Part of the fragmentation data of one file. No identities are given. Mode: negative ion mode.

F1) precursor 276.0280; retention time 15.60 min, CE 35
196.024 100

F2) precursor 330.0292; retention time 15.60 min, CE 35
250.055 100
250.966 8

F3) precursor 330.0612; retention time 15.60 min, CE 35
250.047 100
251.013 12

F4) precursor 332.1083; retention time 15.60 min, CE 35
264.114 100
265.118 11

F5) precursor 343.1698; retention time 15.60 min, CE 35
113.032 39
116.937 7
129.029 4
157.026 12
167.121 32
175.038 9
221.136 8
239.149 11
264.109 5
276.025 4
281.163 4
283.143 20
325.157 100
326.160 12

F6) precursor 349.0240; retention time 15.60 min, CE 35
187.948 6
261.035 5
304.021 7
305.029 100
306.034 14
320.148 6

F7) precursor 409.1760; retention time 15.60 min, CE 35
160.089 6
204.083 100
205.086 10
233.100 4
308.143 5
352.040 88

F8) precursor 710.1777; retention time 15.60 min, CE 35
578.096 10
608.143 10
622.123 27
623.128 6
652.170 6
666.149 100
667.152 19
672.180 23
673.182 11
674.178 15
675.179 4

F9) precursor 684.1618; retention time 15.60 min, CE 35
403.001 18
447.028 17
491.054 42
508.057 17
535.080 17
579.106 98
580.109 17
595.101 19
596.109 28
605.166 86
606.169 16
623.132 22
626.156 100
627.159 17

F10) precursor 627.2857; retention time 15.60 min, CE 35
559.296 100
560.300 19

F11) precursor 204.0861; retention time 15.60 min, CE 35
117.082 10
130.079 7
160.092 100
161.095 8
189.061 6

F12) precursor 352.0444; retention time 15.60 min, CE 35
225.005 7
251.023 7
255.021 15
265.040 8
272.080 100
273.084 10
278.037 20
280.052 14
281.036 43
293.025 11
295.110 9
308.050 88
309.053 7
334.032 13

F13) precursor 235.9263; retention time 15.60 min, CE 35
101.939 100
116.926 30
146.928 10
155.014 3
191.066 5
192.955 3
195.109 24
195.120 12
209.008 25
209.020 14
218.861 6

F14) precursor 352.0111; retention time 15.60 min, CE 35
224.983 7
250.999 7
254.997 18
262.858 7
265.015 8
272.054 100
273.057 12
278.010 24
280.026 14
281.010 51
292.997 11
308.021 87
309.024 9
334.000 13

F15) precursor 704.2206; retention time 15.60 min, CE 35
516.737 5
526.172 4
529.187 4
571.205 34
572.209 7
586.192 21
587.196 5
614.224 100
615.231 16
647.182 4
659.221 76
660.224 16
668.186 9

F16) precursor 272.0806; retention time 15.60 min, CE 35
192.085 6
193.069 7
204.086 100
205.090 11
255.160 3
257.055 5

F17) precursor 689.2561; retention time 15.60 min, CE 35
643.249 100
644.252 20

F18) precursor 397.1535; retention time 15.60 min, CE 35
113.037 29
175.043 49
177.111 12
187.027 12
193.055 30
221.104 100
222.108 10
262.052 8
328.936 7
335.147 10
339.200 7
351.142 11
353.052 33
379.140 29

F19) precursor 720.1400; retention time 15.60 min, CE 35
684.161 100
685.164 21

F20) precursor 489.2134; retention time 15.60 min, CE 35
211.097 9
262.025 5
383.222 23
384.225 5
401.233 31
402.236 6
415.212 14
416.215 3
420.840 4
421.841 4
427.212 11
445.223 100
446.226 17
471.202 8

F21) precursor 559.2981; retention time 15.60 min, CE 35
193.108 42
237.134 60
238.137 15
281.160 76
282.163 21
325.186 19
369.213 39
370.216 17
457.265 20
471.244 30
472.248 19
515.271 60
516.274 46
559.297 100

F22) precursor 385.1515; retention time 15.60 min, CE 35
113.036 13
175.042 15
193.055 13
209.100 100
210.104 8
264.947 3
338.992 6

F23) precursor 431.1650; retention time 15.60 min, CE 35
160.094 13
204.088 100
205.091 9
226.072 5
363.105 5

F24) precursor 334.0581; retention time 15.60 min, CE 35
288.048 100
289.051 11
319.033 4

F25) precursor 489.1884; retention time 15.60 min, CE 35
175.044 8
211.120 3
269.146 6
313.140 100
314.143 15
383.261 8
401.273 10
415.253 5
427.181 4
427.255 4
445.266 32
446.270 6
471.175 7

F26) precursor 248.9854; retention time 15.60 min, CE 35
100.015 24
112.997 24
149.076 8
152.994 84
154.989 100
180.930 5
185.137 20
204.072 11
205.107 8

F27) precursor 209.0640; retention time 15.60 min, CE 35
98.009 15
109.038 80
110.041 4
121.076 48
123.055 6
141.104 5
145.943 3
164.085 4
165.070 100
165.858 6
166.073 7
181.100 12
191.052 4
194.039 8

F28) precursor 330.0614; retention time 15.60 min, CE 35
250.006 100
250.997 12

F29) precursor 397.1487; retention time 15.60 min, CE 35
113.032 26
175.038 50
177.106 14
181.065 18
187.022 11
193.051 33
221.099 100
222.103 10
262.047 11
283.096 27
318.162 18
351.137 19
353.047 13
379.137 12

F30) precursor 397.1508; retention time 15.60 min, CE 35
113.034 29
175.040 52
177.108 13
187.024 8
193.053 32
221.101 100
222.105 10
324.210 10
351.138 20
352.207 74
353.050 28
353.210 18
378.188 10
379.138 9

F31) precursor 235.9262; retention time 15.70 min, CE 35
101.941 8
145.930 28
222.053 100

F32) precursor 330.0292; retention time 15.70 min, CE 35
250.029 100
250.999 20

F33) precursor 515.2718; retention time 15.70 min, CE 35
187.007 22
237.134 11
305.797 20
339.052 7
378.918 16
446.789 33
446.845 100
446.923 39
447.223 12
447.781 10
447.847 8
468.961 12
469.039 16
497.066 8

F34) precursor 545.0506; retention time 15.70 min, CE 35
181.063 6
261.028 100
262.031 7
283.012 6
362.976 4

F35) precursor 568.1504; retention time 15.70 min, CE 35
187.007 11
305.085 16
358.840 4
392.116 5
393.064 3
393.097 4
427.198 3
448.887 10
449.203 5
463.106 4
481.117 100
482.120 16
488.849 3
500.742 9

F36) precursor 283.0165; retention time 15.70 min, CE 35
79.965 4
118.953 7
135.058 14
157.042 100
158.045 7
175.054 21
189.035 5
203.052 24
221.010 14
239.022 72
240.026 5

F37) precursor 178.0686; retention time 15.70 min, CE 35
134.000 100
134.004 16

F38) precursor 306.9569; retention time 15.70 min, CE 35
187.002 100
187.013 52
188.005 4
188.016 3

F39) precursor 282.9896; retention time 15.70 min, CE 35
79.957 4
118.942 7
135.045 14
157.027 100
158.030 6
175.037 16
189.017 4
203.032 22
220.989 13
238.999 67
240.003 4

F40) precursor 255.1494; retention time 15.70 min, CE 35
193.143 5
211.155 100
212.159 13
219.867 11
237.137 4

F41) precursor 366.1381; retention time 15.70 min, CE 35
154.034 7
174.974 4
202.015 8
211.098 92
212.102 11
213.114 7
229.110 29
230.114 4
286.173 100
287.177 14
297.930 3
320.067 4

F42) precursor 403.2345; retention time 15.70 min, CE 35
155.120 6
157.027 10
175.040 11
193.052 6
227.149 5
227.186 31
283.014 18
324.024 11
334.961 12
341.227 7
343.207 21
345.187 9
385.221 100
386.226 15

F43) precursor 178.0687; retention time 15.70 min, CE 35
133.971 100

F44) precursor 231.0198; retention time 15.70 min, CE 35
150.955 100

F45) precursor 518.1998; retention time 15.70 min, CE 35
175.044 10
342.151 24
343.154 5
364.116 100
365.120 16
450.945 8

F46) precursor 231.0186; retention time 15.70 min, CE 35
151.054 100
152.057 7

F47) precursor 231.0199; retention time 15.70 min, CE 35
150.992 100
151.992 4

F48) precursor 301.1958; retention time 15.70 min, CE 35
239.189 4
265.171 6
283.183 100
284.187 11

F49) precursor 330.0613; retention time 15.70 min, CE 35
250.015 100

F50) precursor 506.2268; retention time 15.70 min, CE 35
175.037 26
261.028 3
330.178 100
331.182 19
391.097 16
425.171 4
426.175 15
488.213 37
489.217 7

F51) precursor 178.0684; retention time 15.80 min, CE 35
133.984 100
135.061 7

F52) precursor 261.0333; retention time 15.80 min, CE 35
181.074 100

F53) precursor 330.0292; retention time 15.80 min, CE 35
250.062 100
250.950 3

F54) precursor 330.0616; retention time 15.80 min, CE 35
250.077 100
251.020 11

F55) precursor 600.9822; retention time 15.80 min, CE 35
187.007 7
390.909 6
412.967 15
413.058 5
425.059 6
520.809 7
521.025 100
522.028 19
532.842 4
532.917 11

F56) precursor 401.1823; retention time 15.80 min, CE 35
383.134 100
384.045 18

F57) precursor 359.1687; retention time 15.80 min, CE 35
95.023 3
113.035 63
175.041 54
183.120 100
184.123 8
193.054 21
231.023 27
279.114 12
291.911 15
314.067 6
341.156 6

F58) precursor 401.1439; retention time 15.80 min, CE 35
383.133 100
384.136 14

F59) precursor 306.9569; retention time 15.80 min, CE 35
96.958 49
107.049 14
124.005 18
188.005 100
188.016 57
226.973 50
226.987 21
227.050 17
238.865 24
247.832 14
260.923 31
260.941 16
263.858 28
263.876 16

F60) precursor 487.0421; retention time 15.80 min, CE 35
181.065 4
203.018 19
219.014 3
261.029 100
262.032 8
283.013 14
362.977 5
441.182 4
